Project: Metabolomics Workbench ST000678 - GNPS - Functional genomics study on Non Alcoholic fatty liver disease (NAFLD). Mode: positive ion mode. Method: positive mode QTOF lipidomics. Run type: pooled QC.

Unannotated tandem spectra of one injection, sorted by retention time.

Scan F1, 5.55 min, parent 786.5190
```
768.544 -> 4
728.531 -> 25
645.491 -> 27
601.518 -> 100
600.510 -> 10
184.073 -> 12
```

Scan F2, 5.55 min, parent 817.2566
```
817.263 -> 58
800.553 -> 20
744.453 -> 12
730.539 -> 100
364.294 -> 22
363.294 -> 21
340.296 -> 24
339.290 -> 26
219.175 -> 17
184.076 -> 9
```

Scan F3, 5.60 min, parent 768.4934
```
751.541 -> 11
709.418 -> 91
627.534 -> 11
585.436 -> 7
340.293 -> 11
339.286 -> 8
314.276 -> 9
313.277 -> 7
184.073 -> 100
162.954 -> 8
```

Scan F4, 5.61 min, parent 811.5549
```
626.522 -> 100
625.517 -> 20
340.293 -> 4
339.290 -> 5
```

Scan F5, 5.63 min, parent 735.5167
```
730.540 -> 100
718.541 -> 100
693.442 -> 16
681.454 -> 13
594.461 -> 31
550.492 -> 93
549.476 -> 9
186.080 -> 12
185.076 -> 12
184.074 -> 75
```

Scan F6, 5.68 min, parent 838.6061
```
838.602 -> 31
780.552 -> 100
184.073 -> 11
```

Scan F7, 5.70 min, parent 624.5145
```
624.523 -> 100
607.496 -> 43
607.430 -> 12
589.483 -> 83
589.468 -> 28
353.260 -> 7
339.289 -> 50
327.245 -> 17
325.241 -> 14
311.254 -> 19
```

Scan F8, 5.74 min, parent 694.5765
```
694.583 -> 100
579.559 -> 2
579.529 -> 12
497.449 -> 1
497.426 -> 2
285.268 -> 1
186.081 -> 3
185.075 -> 7
184.074 -> 13
125.001 -> 1
```

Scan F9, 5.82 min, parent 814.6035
```
814.601 -> 31
756.553 -> 100
673.508 -> 4
184.073 -> 11
```

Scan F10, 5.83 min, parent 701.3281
```
560.470 -> 100
559.480 -> 8
539.543 -> 7
539.523 -> 6
521.520 -> 7
300.256 -> 4
285.238 -> 4
184.074 -> 22
```

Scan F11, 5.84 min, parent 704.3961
```
702.331 -> 6
686.568 -> 13
185.076 -> 43
184.073 -> 100
125.000 -> 6
```

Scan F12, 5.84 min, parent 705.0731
```
185.076 -> 20
184.073 -> 100
125.000 -> 4
```

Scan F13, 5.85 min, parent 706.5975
```
704.287 -> 17
496.340 -> 5
468.309 -> 5
185.168 -> 6
185.067 -> 8
184.962 -> 6
184.857 -> 8
184.073 -> 100
125.000 -> 11
86.098 -> 5
```

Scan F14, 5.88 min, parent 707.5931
```
705.287 -> 11
185.076 -> 48
184.073 -> 100
125.000 -> 9
86.098 -> 4
```

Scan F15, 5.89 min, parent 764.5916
```
764.582 -> 29
706.537 -> 100
623.500 -> 12
579.523 -> 8
184.073 -> 16
```

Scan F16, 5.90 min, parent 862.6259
```
862.617 -> 100
844.607 -> 75
682.559 -> 4
677.552 -> 15
538.516 -> 11
520.507 -> 62
502.497 -> 8
264.268 -> 18
```

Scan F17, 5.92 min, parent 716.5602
```
716.553 -> 100
698.555 -> 71
575.494 -> 37
574.490 -> 6
573.489 -> 4
536.503 -> 27
518.491 -> 23
506.493 -> 5
264.266 -> 18
184.072 -> 12
```

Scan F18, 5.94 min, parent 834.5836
```
834.583 -> 100
776.578 -> 3
733.560 -> 6
689.496 -> 2
676.452 -> 2
649.518 -> 10
647.453 -> 2
563.350 -> 2
262.050 -> 3
184.073 -> 11
```

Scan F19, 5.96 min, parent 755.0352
```
752.127 -> 5
732.550 -> 7
696.468 -> 48
695.458 -> 100
572.476 -> 29
571.468 -> 75
550.488 -> 12
549.487 -> 31
184.075 -> 10
146.983 -> 18
```

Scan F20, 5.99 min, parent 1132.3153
```
1132.311 -> 73
779.547 -> 4
778.535 -> 57
755.564 -> 3
755.529 -> 10
754.536 -> 100
733.571 -> 4
732.565 -> 9
719.437 -> 4
695.462 -> 11
```

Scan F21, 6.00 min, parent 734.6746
```
732.214 -> 8
186.078 -> 25
185.076 -> 52
184.073 -> 100
125.000 -> 5
```

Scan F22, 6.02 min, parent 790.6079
```
790.607 -> 17
732.553 -> 100
184.073 -> 14
```

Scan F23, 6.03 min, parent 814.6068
```
756.547 -> 100
754.523 -> 3
673.517 -> 7
629.542 -> 52
628.537 -> 12
627.540 -> 6
184.074 -> 12
```

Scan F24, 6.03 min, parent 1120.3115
```
1120.299 -> 78
755.536 -> 12
754.534 -> 100
733.584 -> 4
732.541 -> 5
695.459 -> 10
```

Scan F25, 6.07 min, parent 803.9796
```
782.580 -> 17
758.558 -> 64
745.551 -> 41
745.487 -> 67
733.556 -> 39
732.552 -> 22
720.539 -> 20
621.484 -> 67
603.529 -> 40
184.074 -> 100
```

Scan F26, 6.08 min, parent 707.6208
```
186.078 -> 14
185.076 -> 33
184.073 -> 100
```

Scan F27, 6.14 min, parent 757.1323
```
755.541 -> 32
754.534 -> 35
733.556 -> 29
732.552 -> 31
722.490 -> 7
696.452 -> 4
695.457 -> 5
597.493 -> 5
185.074 -> 7
184.073 -> 100
```

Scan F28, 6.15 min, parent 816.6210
```
816.620 -> 24
758.570 -> 100
733.564 -> 4
184.073 -> 13
```

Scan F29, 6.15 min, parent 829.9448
```
812.570 -> 23
811.617 -> 9
804.554 -> 8
771.609 -> 9
771.595 -> 6
771.566 -> 6
746.597 -> 5
746.562 -> 22
629.534 -> 40
184.074 -> 100
```

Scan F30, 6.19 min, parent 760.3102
```
758.148 -> 8
619.525 -> 3
186.077 -> 21
185.076 -> 47
184.073 -> 100
125.000 -> 6
```

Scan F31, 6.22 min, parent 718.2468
```
577.508 -> 100
576.504 -> 22
575.501 -> 9
556.529 -> 23
549.486 -> 6
538.517 -> 21
185.075 -> 9
184.072 -> 65
```

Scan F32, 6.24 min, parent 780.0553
```
778.073 -> 8
760.582 -> 5
759.570 -> 11
758.570 -> 42
721.475 -> 100
597.482 -> 90
591.536 -> 10
575.500 -> 24
184.072 -> 21
146.983 -> 14
```

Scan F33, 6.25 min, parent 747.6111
```
745.184 -> 10
185.076 -> 37
184.073 -> 100
125.000 -> 6
```

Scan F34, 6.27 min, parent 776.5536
```
776.546 -> 81
770.570 -> 9
768.540 -> 4
746.542 -> 4
635.500 -> 17
591.535 -> 100
184.072 -> 4
```

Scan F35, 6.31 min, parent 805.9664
```
785.595 -> 7
784.586 -> 6
748.573 -> 4
747.574 -> 100
746.566 -> 8
649.519 -> 6
623.497 -> 8
185.075 -> 3
184.072 -> 22
```

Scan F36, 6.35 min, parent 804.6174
```
804.612 -> 61
746.568 -> 100
649.513 -> 17
184.073 -> 15
```

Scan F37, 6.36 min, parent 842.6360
```
842.634 -> 23
784.584 -> 100
184.073 -> 11
```

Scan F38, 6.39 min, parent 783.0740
```
781.558 -> 5
780.549 -> 5
772.594 -> 9
759.579 -> 3
185.077 -> 4
184.073 -> 100
```

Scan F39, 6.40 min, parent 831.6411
```
831.639 -> 27
773.586 -> 100
772.577 -> 6
772.498 -> 6
648.503 -> 7
184.072 -> 13
```

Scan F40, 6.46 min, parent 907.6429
```
890.582 -> 20
630.553 -> 100
629.551 -> 18
```

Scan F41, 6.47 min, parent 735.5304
```
733.228 -> 16
497.344 -> 6
496.339 -> 4
479.332 -> 4
185.076 -> 42
184.963 -> 6
184.073 -> 100
125.000 -> 10
86.098 -> 4
```

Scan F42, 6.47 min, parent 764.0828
```
756.567 -> 3
734.576 -> 5
721.478 -> 20
623.500 -> 67
603.511 -> 8
579.534 -> 100
578.529 -> 6
340.284 -> 4
185.077 -> 4
184.073 -> 10
```

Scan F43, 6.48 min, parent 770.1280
```
734.559 -> 6
629.528 -> 55
628.528 -> 100
627.524 -> 40
626.516 -> 21
581.539 -> 27
580.536 -> 34
341.297 -> 7
340.296 -> 8
184.072 -> 20
```

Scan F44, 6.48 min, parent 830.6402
```
810.598 -> 5
772.581 -> 100
743.522 -> 4
602.531 -> 4
184.072 -> 15
```

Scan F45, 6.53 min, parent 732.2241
```
591.524 -> 9
590.527 -> 3
185.077 -> 7
184.073 -> 100
```

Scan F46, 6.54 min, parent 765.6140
```
722.474 -> 4
625.520 -> 84
624.507 -> 52
580.538 -> 100
579.534 -> 13
339.289 -> 5
187.080 -> 7
186.077 -> 22
185.075 -> 15
184.073 -> 30
```

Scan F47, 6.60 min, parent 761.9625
```
759.161 -> 11
185.075 -> 38
184.961 -> 4
184.072 -> 100
124.999 -> 10
86.097 -> 4
```

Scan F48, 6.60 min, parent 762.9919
```
760.154 -> 4
186.077 -> 15
185.076 -> 36
184.073 -> 100
125.000 -> 5
```

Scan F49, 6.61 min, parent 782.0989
```
762.642 -> 4
762.588 -> 52
761.590 -> 100
760.589 -> 79
723.489 -> 79
599.495 -> 60
577.521 -> 20
184.073 -> 45
146.983 -> 11
```

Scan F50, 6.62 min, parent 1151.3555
```
1151.363 -> 25
783.579 -> 7
782.567 -> 100
761.584 -> 10
760.585 -> 86
748.589 -> 3
723.499 -> 7
184.072 -> 8
```

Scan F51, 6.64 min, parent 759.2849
```
185.076 -> 15
184.074 -> 100
```

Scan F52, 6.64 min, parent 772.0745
```
772.068 -> 24
761.587 -> 100
760.583 -> 98
724.494 -> 12
723.495 -> 16
600.505 -> 7
599.496 -> 12
575.505 -> 10
311.258 -> 6
184.073 -> 84
```

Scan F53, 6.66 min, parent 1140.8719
```
1140.857 -> 4
810.602 -> 16
761.584 -> 51
760.586 -> 100
184.072 -> 6
```

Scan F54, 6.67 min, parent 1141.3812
```
1141.384 -> 5
787.610 -> 7
762.620 -> 13
762.583 -> 34
761.584 -> 94
760.589 -> 100
760.550 -> 15
184.072 -> 10
```

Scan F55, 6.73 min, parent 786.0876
```
784.093 -> 17
603.534 -> 3
522.356 -> 8
504.344 -> 5
184.962 -> 4
184.072 -> 100
125.000 -> 10
86.097 -> 4
```

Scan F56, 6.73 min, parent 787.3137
```
785.093 -> 13
523.358 -> 4
522.355 -> 4
185.075 -> 28
184.962 -> 4
184.072 -> 100
125.000 -> 10
86.098 -> 4
```

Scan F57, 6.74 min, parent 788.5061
```
786.092 -> 15
524.360 -> 3
523.361 -> 3
186.077 -> 30
185.076 -> 54
184.073 -> 100
125.000 -> 7
86.098 -> 3
```

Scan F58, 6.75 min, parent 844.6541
```
844.651 -> 20
786.601 -> 100
184.072 -> 11
```

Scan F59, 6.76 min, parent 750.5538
```
732.539 -> 5
609.525 -> 33
484.285 -> 9
390.274 -> 51
387.288 -> 4
361.273 -> 74
203.178 -> 4
186.077 -> 14
185.075 -> 28
184.073 -> 100
```

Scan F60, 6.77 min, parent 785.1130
```
783.587 -> 5
783.069 -> 3
782.577 -> 6
761.592 -> 5
760.579 -> 4
185.076 -> 8
184.073 -> 100
```

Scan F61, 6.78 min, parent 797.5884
```
797.585 -> 100
787.617 -> 2
786.598 -> 52
749.505 -> 7
738.517 -> 7
628.537 -> 8
625.521 -> 4
614.516 -> 4
504.348 -> 2
184.073 -> 10
```

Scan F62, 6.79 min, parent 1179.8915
```
1179.878 -> 75
811.593 -> 4
809.600 -> 4
808.573 -> 5
788.608 -> 5
787.615 -> 43
787.589 -> 14
786.612 -> 100
774.614 -> 9
184.074 -> 7
```

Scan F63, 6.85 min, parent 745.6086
```
604.537 -> 100
603.534 -> 29
265.253 -> 4
```

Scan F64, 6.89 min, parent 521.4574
```
521.455 -> 100
491.500 -> 1
283.284 -> 1
282.277 -> 2
265.274 -> 13
264.269 -> 8
237.237 -> 1
121.099 -> 1
95.084 -> 1
81.074 -> 1
```

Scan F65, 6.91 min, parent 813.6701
```
811.021 -> 14
185.075 -> 40
184.073 -> 100
125.000 -> 8
```

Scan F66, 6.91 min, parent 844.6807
```
786.599 -> 100
703.564 -> 10
184.073 -> 10
```

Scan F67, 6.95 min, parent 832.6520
```
832.644 -> 34
774.601 -> 100
184.073 -> 12
```

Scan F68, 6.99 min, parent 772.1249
```
631.555 -> 92
630.550 -> 100
629.543 -> 25
628.538 -> 7
603.535 -> 8
577.519 -> 5
185.077 -> 4
184.073 -> 28
```

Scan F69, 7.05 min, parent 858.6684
```
858.665 -> 27
800.615 -> 100
799.526 -> 7
771.563 -> 5
675.529 -> 4
630.555 -> 4
184.073 -> 11
```

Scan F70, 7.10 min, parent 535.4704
```
535.465 -> 7
517.515 -> 27
505.515 -> 6
283.282 -> 15
282.280 -> 13
265.272 -> 100
264.269 -> 99
253.271 -> 9
252.270 -> 9
```

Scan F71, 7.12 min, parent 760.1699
```
619.554 -> 27
618.552 -> 16
185.074 -> 5
184.074 -> 100
```

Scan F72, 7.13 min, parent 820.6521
```
762.598 -> 16
679.565 -> 100
393.337 -> 7
```

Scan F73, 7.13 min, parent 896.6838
```
896.683 -> 25
838.630 -> 100
813.622 -> 76
812.626 -> 8
184.072 -> 15
```

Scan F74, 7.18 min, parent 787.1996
```
185.075 -> 14
184.073 -> 100
```

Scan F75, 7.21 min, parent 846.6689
```
846.667 -> 21
788.615 -> 100
705.580 -> 5
184.073 -> 10
```

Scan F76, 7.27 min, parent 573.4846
```
573.487 -> 100
556.506 -> 4
538.503 -> 1
538.478 -> 1
416.357 -> 2
416.337 -> 1
415.336 -> 1
311.256 -> 2
310.283 -> 25
309.279 -> 21
```

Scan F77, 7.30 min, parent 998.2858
```
998.285 -> 100
963.281 -> 5
963.240 -> 8
503.110 -> 8
445.125 -> 12
429.089 -> 13
371.100 -> 19
355.071 -> 15
341.015 -> 6
281.054 -> 5
```

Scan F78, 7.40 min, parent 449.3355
```
449.338 -> 100
419.810 -> 4
419.315 -> 12
59.064 -> 43
```

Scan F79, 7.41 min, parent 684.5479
```
684.554 -> 100
667.523 -> 26
649.515 -> 11
439.342 -> 3
413.307 -> 11
365.305 -> 3
363.291 -> 5
339.286 -> 8
337.272 -> 6
311.258 -> 14
```

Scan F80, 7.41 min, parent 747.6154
```
606.554 -> 100
605.550 -> 10
```

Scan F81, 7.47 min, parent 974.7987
```
584.525 -> 44
567.500 -> 7
549.484 -> 36
391.285 -> 100
339.285 -> 4
313.276 -> 13
311.260 -> 6
285.243 -> 4
279.160 -> 8
149.023 -> 10
```

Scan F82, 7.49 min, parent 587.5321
```
570.511 -> 7
552.496 -> 100
551.487 -> 6
550.493 -> 7
341.296 -> 5
316.281 -> 12
315.281 -> 23
314.274 -> 26
313.269 -> 19
312.261 -> 10
```

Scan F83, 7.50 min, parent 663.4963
```
663.489 -> 100
646.534 -> 1
607.393 -> 16
551.327 -> 16
495.266 -> 14
439.204 -> 4
383.149 -> 1
383.129 -> 1
351.234 -> 1
313.275 -> 1
```

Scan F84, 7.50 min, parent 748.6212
```
748.614 -> 100
607.556 -> 52
606.553 -> 6
605.550 -> 4
184.073 -> 17
```

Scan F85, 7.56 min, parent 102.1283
```
102.129 -> 100
60.084 -> 21
60.048 -> 76
58.067 -> 3
```

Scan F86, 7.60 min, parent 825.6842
```
825.675 -> 100
807.689 -> 1
766.618 -> 1
766.568 -> 3
684.596 -> 12
683.591 -> 1
642.602 -> 1
184.073 -> 17
```

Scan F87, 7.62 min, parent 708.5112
```
708.509 -> 100
663.453 -> 56
607.391 -> 28
551.330 -> 17
495.265 -> 13
439.203 -> 4
```

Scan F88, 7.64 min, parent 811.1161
```
811.104 -> 12
752.587 -> 50
752.521 -> 14
751.583 -> 100
670.581 -> 75
669.592 -> 26
669.565 -> 19
627.590 -> 81
626.596 -> 12
184.073 -> 60
```

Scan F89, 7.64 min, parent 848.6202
```
848.626 -> 100
790.631 -> 30
707.597 -> 56
421.367 -> 3
184.073 -> 6
```

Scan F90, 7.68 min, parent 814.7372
```
812.081 -> 8
796.677 -> 17
185.076 -> 35
184.073 -> 100
125.000 -> 5
```

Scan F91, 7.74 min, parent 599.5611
```
582.513 -> 10
564.507 -> 100
340.293 -> 15
339.290 -> 10
328.292 -> 8
326.277 -> 8
314.278 -> 11
313.274 -> 11
300.262 -> 12
299.258 -> 13
```

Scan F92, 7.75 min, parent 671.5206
```
671.526 -> 100
603.493 -> 3
411.391 -> 2
393.372 -> 9
393.304 -> 2
393.279 -> 2
283.263 -> 5
265.255 -> 11
167.028 -> 2
149.024 -> 21
```

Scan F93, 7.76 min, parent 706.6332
```
706.631 -> 100
646.497 -> 10
646.469 -> 16
565.530 -> 6
495.270 -> 11
337.306 -> 6
322.217 -> 5
322.201 -> 4
184.074 -> 38
88.113 -> 36
```

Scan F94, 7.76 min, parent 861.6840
```
861.680 -> 100
803.665 -> 1
803.616 -> 1
802.606 -> 18
774.616 -> 1
678.614 -> 10
```

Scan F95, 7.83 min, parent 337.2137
```
337.212 -> 39
279.086 -> 4
84.079 -> 4
59.063 -> 100
```

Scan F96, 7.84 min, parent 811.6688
```
811.670 -> 100
793.673 -> 72
752.592 -> 16
649.633 -> 4
631.620 -> 30
630.617 -> 5
628.596 -> 6
613.609 -> 8
265.271 -> 6
264.267 -> 10
```

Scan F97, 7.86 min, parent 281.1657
```
281.167 -> 29
207.091 -> 19
206.087 -> 6
205.085 -> 4
151.028 -> 100
150.026 -> 77
149.023 -> 57
123.033 -> 5
122.033 -> 4
121.028 -> 5
```

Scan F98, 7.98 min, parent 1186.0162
```
1186.017 -> 38
617.516 -> 100
591.497 -> 36
```

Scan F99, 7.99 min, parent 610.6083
```
610.609 -> 14
593.510 -> 13
592.614 -> 5
577.515 -> 5
575.504 -> 100
341.306 -> 11
339.291 -> 55
337.271 -> 6
313.272 -> 20
311.257 -> 43
```

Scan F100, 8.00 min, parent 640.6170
```
623.554 -> 17
605.542 -> 100
604.539 -> 6
603.535 -> 4
341.297 -> 59
340.294 -> 74
339.290 -> 48
```

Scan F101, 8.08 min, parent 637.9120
```
621.546 -> 12
603.534 -> 100
339.289 -> 75
313.274 -> 4
265.253 -> 3
```

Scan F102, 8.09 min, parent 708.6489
```
708.653 -> 100
690.562 -> 3
675.470 -> 3
663.457 -> 9
648.499 -> 4
607.397 -> 7
339.282 -> 2
336.179 -> 4
88.113 -> 32
88.077 -> 2
```

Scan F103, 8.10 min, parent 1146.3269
```
1146.325 -> 100
1111.298 -> 11
836.174 -> 3
503.106 -> 3
445.119 -> 8
429.086 -> 10
371.103 -> 12
355.072 -> 12
341.016 -> 3
281.051 -> 3
```

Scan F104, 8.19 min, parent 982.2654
```
982.257 -> 100
895.695 -> 3
519.145 -> 3
445.118 -> 13
429.088 -> 9
371.102 -> 19
355.071 -> 18
341.017 -> 5
297.080 -> 2
281.050 -> 3
```

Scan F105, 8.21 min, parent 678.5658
```
678.574 -> 100
661.564 -> 9
643.556 -> 9
601.525 -> 4
573.490 -> 8
407.319 -> 6
381.300 -> 18
379.280 -> 4
355.315 -> 4
354.307 -> 5
```

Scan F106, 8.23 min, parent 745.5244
```
685.508 -> 100
646.613 -> 4
628.595 -> 4
604.539 -> 50
603.536 -> 4
403.249 -> 6
373.239 -> 7
347.226 -> 47
345.206 -> 5
321.208 -> 12
```

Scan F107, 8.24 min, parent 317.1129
```
317.113 -> 100
299.279 -> 5
256.964 -> 33
219.208 -> 11
187.145 -> 8
173.043 -> 5
131.093 -> 3
121.102 -> 3
95.082 -> 6
88.112 -> 3
```

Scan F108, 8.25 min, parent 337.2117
```
295.215 -> 4
279.092 -> 7
59.063 -> 100
```

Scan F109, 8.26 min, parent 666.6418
```
649.569 -> 21
631.557 -> 100
367.306 -> 6
366.309 -> 6
365.299 -> 6
364.293 -> 6
342.309 -> 7
341.300 -> 9
340.294 -> 9
339.289 -> 6
```

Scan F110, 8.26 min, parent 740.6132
```
740.619 -> 100
723.593 -> 39
705.587 -> 28
658.564 -> 4
658.538 -> 4
657.536 -> 3
599.508 -> 4
441.341 -> 12
367.299 -> 4
339.291 -> 19
```

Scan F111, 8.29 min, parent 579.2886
```
579.289 -> 17
301.141 -> 100
```

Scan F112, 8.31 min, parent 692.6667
```
675.584 -> 91
657.573 -> 100
414.270 -> 10
393.329 -> 31
392.325 -> 36
391.322 -> 17
341.297 -> 29
340.293 -> 51
339.290 -> 33
318.288 -> 9
```

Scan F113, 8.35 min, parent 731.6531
```
713.613 -> 5
630.622 -> 27
345.210 -> 9
184.074 -> 7
59.063 -> 100
```

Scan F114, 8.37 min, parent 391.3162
```
279.158 -> 8
167.034 -> 13
149.023 -> 100
```

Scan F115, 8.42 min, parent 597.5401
```
597.537 -> 7
580.516 -> 6
579.615 -> 6
579.534 -> 100
341.302 -> 15
340.291 -> 6
339.276 -> 4
313.271 -> 13
```

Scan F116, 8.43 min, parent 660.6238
```
660.615 -> 77
642.618 -> 100
624.608 -> 11
276.266 -> 14
262.251 -> 12
```

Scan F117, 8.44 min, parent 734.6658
```
732.263 -> 4
716.691 -> 4
699.599 -> 10
633.626 -> 6
593.549 -> 4
185.075 -> 8
184.072 -> 100
88.113 -> 21
86.072 -> 6
```

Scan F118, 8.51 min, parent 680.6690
```
663.584 -> 20
663.453 -> 100
645.571 -> 33
607.390 -> 31
575.503 -> 40
551.329 -> 21
495.268 -> 17
409.331 -> 49
381.300 -> 57
342.308 -> 15
```
